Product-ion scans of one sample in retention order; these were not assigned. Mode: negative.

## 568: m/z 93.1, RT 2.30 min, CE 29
61.0/1 90.9/1 92.7/100

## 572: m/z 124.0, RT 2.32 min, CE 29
61.7/100 79.0/9 79.7/63 103.7/3 104.8/5 123.8/16

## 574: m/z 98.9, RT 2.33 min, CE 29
54.8/4 98.8/100

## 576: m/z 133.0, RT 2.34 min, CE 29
131.9/2 132.9/100

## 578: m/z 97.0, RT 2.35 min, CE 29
52.7/3 96.7/100

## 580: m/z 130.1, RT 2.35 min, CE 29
84.8/2 85.9/1 129.9/100

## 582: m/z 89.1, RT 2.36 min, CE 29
70.9/1 88.7/100

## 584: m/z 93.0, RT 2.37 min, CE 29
73.0/1 90.9/1 92.8/100

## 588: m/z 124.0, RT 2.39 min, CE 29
61.7/100 79.6/76 103.7/2 104.8/7 123.8/16

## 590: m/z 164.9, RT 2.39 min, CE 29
59.7/3 71.4/4 73.0/3 73.9/8 74.8/5 75.8/3 93.0/3 100.7/6 101.8/16 102.7/6
117.8/3 119.0/3 119.9/3 120.9/12 131.8/4 133.0/8 135.9/10 137.0/37 146.9/100 147.8/7
148.8/15 164.9/12

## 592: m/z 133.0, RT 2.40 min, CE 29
131.9/2 132.9/100

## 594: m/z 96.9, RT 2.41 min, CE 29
52.7/3 96.7/100

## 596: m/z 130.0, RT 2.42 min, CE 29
84.8/2 85.8/1 87.0/1 100.9/1 111.9/1 112.9/1 129.8/100

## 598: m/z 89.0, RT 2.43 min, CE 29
70.9/1 88.8/100

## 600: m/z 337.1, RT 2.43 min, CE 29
162.9/7 173.0/11 190.9/100

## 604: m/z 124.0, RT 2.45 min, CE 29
61.8/100 78.3/2 79.5/80 104.8/6 123.7/19

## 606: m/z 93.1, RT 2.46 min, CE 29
60.6/2 93.0/100

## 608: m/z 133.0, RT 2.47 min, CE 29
131.9/3 132.9/100

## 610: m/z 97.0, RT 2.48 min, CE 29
52.7/3 96.8/100

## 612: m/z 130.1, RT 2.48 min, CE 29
56.7/1 84.8/2 100.9/1 112.9/1 129.9/100

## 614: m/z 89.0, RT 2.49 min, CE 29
70.9/1 88.8/100

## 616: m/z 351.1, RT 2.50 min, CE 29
112.8/10 175.0/4 231.0/7 249.0/100 250.0/6 267.1/2 333.1/21 334.2/4

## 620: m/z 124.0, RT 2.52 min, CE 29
61.7/100 79.6/71 105.0/6 123.8/17

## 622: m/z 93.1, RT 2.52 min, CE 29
74.0/74 90.1/100

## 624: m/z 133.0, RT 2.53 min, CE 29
131.8/2 132.9/100

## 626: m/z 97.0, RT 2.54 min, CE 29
52.8/2 84.0/1 96.7/100

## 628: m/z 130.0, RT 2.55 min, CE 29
56.8/1 84.6/3 85.8/2 98.9/1 101.0/1 101.9/1 110.9/1 111.9/1 112.9/1 129.8/100

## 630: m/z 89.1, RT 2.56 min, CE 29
87.9/29 88.8/100

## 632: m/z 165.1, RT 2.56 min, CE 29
73.9/12 74.8/8 75.9/5 92.9/8 100.8/6 101.8/14 102.7/5 118.0/4 118.9/5 120.9/13
132.1/6 133.0/12 133.9/4 135.9/12 137.0/47 137.9/4 146.1/4 146.8/100 147.9/11 148.9/20
149.8/15 164.8/27

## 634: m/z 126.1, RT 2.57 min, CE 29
125.1/14 126.0/100

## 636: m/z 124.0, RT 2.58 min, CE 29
61.6/100 79.0/21 79.8/54 103.9/2 104.8/8 123.8/53

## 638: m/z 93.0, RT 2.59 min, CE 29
60.9/1 74.0/1 92.7/100

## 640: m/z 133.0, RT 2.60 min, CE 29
133.0/100

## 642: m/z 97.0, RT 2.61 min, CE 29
52.8/3 96.7/100

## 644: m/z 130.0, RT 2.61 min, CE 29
56.7/1 84.8/3 85.9/2 129.9/100

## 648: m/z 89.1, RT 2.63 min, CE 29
58.9/1 74.9/1 79.0/1 88.7/100

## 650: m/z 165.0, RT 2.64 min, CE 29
59.8/4 60.8/4 73.8/11 74.8/9 75.9/5 84.9/4 86.9/4 91.7/4 92.8/5 100.9/7
101.9/14 102.8/6 117.8/5 120.9/12 132.0/4 132.9/9 135.9/9 136.7/41 146.9/100 147.9/10
148.9/17 164.9/18

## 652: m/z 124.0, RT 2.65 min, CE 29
61.8/100 79.6/91 103.9/2 104.9/5 123.9/25

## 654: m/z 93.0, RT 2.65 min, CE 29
91.7/11 92.8/100

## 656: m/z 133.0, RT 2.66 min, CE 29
115.0/1 132.9/100

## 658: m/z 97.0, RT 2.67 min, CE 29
52.7/2 96.7/100

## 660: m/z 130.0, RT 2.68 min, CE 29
56.9/1 84.9/3 85.8/3 110.9/1 129.9/100

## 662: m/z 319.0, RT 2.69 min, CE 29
122.9/4 137.9/100 140.0/2 181.9/33 183.8/78 247.2/3 257.1/5 275.0/9 301.1/7

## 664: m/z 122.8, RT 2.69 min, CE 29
58.8/4 59.7/3 77.7/2 90.9/1 93.9/2 94.9/1 101.9/1 103.9/2 104.9/2 105.9/1
109.0/1 122.7/100

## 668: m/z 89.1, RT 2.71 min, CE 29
70.9/1 75.9/1 88.7/100

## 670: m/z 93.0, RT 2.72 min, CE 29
72.0/1 92.7/100

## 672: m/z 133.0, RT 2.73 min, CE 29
132.1/4 133.0/100

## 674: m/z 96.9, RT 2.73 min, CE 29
52.7/2 96.8/100

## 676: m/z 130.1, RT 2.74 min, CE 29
56.7/2 82.9/1 84.7/3 85.9/2 110.9/1 129.9/100

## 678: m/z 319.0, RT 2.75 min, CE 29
123.0/3 137.8/100 140.0/3 182.0/36 183.0/10 183.9/78 185.1/2 257.0/6 274.6/3 275.2/5
301.0/6

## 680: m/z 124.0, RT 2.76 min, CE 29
61.7/100 79.0/12 79.7/79 103.9/2 104.9/5 123.9/28

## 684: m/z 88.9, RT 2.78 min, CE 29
87.9/46 88.8/100

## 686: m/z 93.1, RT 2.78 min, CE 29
92.0/14 92.8/100

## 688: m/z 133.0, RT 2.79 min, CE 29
114.9/1 132.9/100

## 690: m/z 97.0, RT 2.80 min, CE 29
52.8/2 96.7/100

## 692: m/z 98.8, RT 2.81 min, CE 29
54.6/3 98.9/100

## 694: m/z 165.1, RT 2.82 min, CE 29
59.7/70 60.7/4 73.8/9 74.8/10 75.8/3 86.9/5 90.9/6 92.9/6 101.1/7 101.8/8
102.8/4 117.9/3 119.7/3 120.8/11 132.9/8 135.8/13 136.8/40 146.9/100 147.9/12 149.0/18
150.0/5 164.9/20

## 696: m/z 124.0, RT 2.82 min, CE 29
61.7/100 79.1/13 79.7/67 104.8/4 123.8/23

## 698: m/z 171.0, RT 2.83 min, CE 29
124.8/4 126.1/1 127.0/8 127.9/1 141.1/1 151.9/2 152.8/14 154.0/10 156.8/1 171.0/100

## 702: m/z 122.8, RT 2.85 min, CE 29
58.7/4 59.7/3 77.7/4 91.9/1 93.0/1 103.8/2 104.7/5 122.8/100

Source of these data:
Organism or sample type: Nicotiana tabacum
Preparation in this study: Lyophilized leaf (6 mg) extracted in methanol with recovery standards on a MicroLab STAR system; split for LC and GC. LC-MS on Thermo LTQ in positive and negative ion modes.
This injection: method: LC-MS negative ion mode, Thermo LTQ; strain: White Burley; material: leaf
Study: M-CMV infected Nicotiana tabacum
